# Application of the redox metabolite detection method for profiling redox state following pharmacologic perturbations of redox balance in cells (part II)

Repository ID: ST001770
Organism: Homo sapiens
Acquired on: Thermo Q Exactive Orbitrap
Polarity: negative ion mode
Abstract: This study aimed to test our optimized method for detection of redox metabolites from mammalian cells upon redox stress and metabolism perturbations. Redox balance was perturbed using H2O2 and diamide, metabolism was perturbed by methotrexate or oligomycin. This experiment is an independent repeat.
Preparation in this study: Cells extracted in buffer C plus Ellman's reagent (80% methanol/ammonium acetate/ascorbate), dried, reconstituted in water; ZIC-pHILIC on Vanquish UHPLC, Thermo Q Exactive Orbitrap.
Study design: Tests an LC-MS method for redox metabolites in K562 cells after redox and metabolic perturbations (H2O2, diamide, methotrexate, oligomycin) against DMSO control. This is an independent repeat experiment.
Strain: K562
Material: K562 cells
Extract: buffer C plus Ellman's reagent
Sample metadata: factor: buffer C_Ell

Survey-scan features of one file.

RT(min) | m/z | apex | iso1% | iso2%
3.50 | 87.045 | 1.2e6 | - | -
3.53 | 107.991 | 6.9e6 | - | -
3.60 | 168.067 | 6.3e6 | 8 | -
3.60 | 526.863 | 1.9e6 | 32 | -
3.60 | 229.954 | 1.8e6 | - | -
3.62 | 430.928 | 1.8e6 | 25 | -
3.64 | 427.940 | 6.2e7 | - | -
3.64 | 138.986 | 4.1e6 | - | -
3.64 | 426.908 | 2.4e6 | 9 | -
3.64 | 854.888 | 2.3e6 | 38 | 34
3.64 | 426.914 | 2.3e6 | - | -
3.64 | 123.009 | 2.2e6 | - | -
3.64 | 128.964 | 1.7e6 | - | -
3.64 | 876.869 | 1.7e6 | 44 | 29
3.64 | 426.962 | 1.3e6 | - | -
3.64 | 114.968 | 1.3e6 | - | -
3.64 | 212.965 | 1.2e6 | - | -
3.67 | 154.963 | 4.2e7 | - | -
3.67 | 126.968 | 1.8e7 | - | -
3.67 | 156.959 | 3.8e6 | - | -
3.67 | 156.966 | 1.2e6 | - | -
3.71 | 426.938 | 3.7e8 | - | -
3.71 | 184.961 | 1.2e8 | 6 | 9
3.71 | 428.933 | 4.5e7 | 16 | -
3.71 | 292.965 | 1.3e7 | 12 | 16
3.71 | 338.958 | 8.9e6 | - | -
3.71 | 289.954 | 3.9e6 | 12 | -
3.71 | 230.947 | 3.2e6 | - | -
3.71 | 382.948 | 2.5e6 | - | -
3.71 | 291.957 | 2.1e6 | - | -
3.71 | 448.919 | 1.2e6 | - | -
3.74 | 228.951 | 3.0e7 | - | -
3.74 | 155.967 | 3.0e6 | - | -
3.74 | 142.963 | 2.9e6 | - | -
3.74 | 136.004 | 2.8e6 | - | -
3.74 | 82.996 | 2.2e6 | - | -
3.74 | 185.961 | 1.8e6 | - | -
3.74 | 170.958 | 1.4e6 | - | -
3.78 | 261.959 | 1.4e6 | 12 | -
3.78 | 129.019 | 1.3e6 | - | -
3.78 | 127.972 | 1.2e6 | - | -
3.78 | 339.962 | 1.2e6 | - | -
3.81 | 289.102 | 4.4e6 | - | -
3.85 | 822.914 | 4.7e6 | 34 | 23
3.87 | 494.891 | 2.5e6 | - | -
3.89 | 394.931 | 2.5e6 | - | -
3.89 | 123.986 | 1.6e6 | - | -
3.96 | 106.996 | 1.3e6 | - | -
3.96 | 306.967 | 1.3e6 | - | -
3.99 | 277.995 | 1.6e6 | - | -
4.03 | 395.175 | 1.8e6 | - | -
4.03 | 257.933 | 1.6e6 | - | -
4.03 | 228.996 | 1.5e6 | - | -
4.03 | 140.990 | 1.3e6 | - | -
4.06 | 214.995 | 2.7e6 | - | -
4.10 | 202.987 | 2.4e6 | - | -
4.10 | 234.970 | 2.3e6 | - | -
4.10 | 229.998 | 1.8e6 | - | -
4.10 | 258.548 | 1.3e6 | - | -
4.13 | 416.948 | 1.7e6 | - | -
4.13 | 197.977 | 1.4e6 | - | -
4.17 | 230.981 | 9.3e6 | - | -
4.17 | 258.008 | 3.5e6 | - | -
4.17 | 257.935 | 2.7e6 | - | -
4.17 | 212.018 | 2.3e6 | - | -
4.17 | 178.051 | 2.3e6 | - | -
4.19 | 258.999 | 2.9e6 | - | -
4.19 | 233.986 | 1.9e6 | - | -
4.20 | 159.985 | 3.3e6 | - | -
4.20 | 87.996 | 2.5e6 | - | -
4.20 | 185.969 | 2.2e6 | - | -
4.20 | 394.877 | 1.9e6 | - | -
4.20 | 258.025 | 1.9e6 | - | -
4.24 | 197.481 | 3.3e6 | - | -
4.24 | 200.013 | 1.8e6 | - | -
4.24 | 394.762 | 1.2e6 | - | -
4.27 | 201.002 | 4.9e6 | - | -
4.27 | 258.092 | 3.9e6 | - | -
4.27 | 395.008 | 2.6e6 | - | -
4.27 | 87.996 | 2.4e6 | - | -
4.27 | 286.972 | 2.3e6 | - | -
4.27 | 395.054 | 1.8e6 | - | -
4.31 | 257.959 | 4.7e6 | - | -
4.31 | 258.008 | 3.4e6 | - | -
4.31 | 395.016 | 2.4e6 | - | -
4.34 | 110.991 | 4.8e7 | 6 | -
4.34 | 123.994 | 5.1e6 | - | -
4.34 | 257.869 | 3.2e6 | - | -
4.34 | 120.999 | 2.9e6 | - | -
4.34 | 258.029 | 2.4e6 | - | -
4.34 | 188.984 | 1.9e6 | - | -
4.34 | 394.754 | 1.9e6 | - | -
4.36 | 234.970 | 2.7e6 | - | -
4.38 | 200.018 | 3.0e7 | - | -
4.38 | 257.993 | 2.1e7 | - | -
4.38 | 199.010 | 2.0e7 | 9 | -
4.38 | 205.987 | 1.4e7 | 12 | -
4.38 | 304.978 | 9.0e6 | 18 | -
4.38 | 245.982 | 5.9e6 | - | -
4.38 | 205.974 | 3.4e6 | - | -
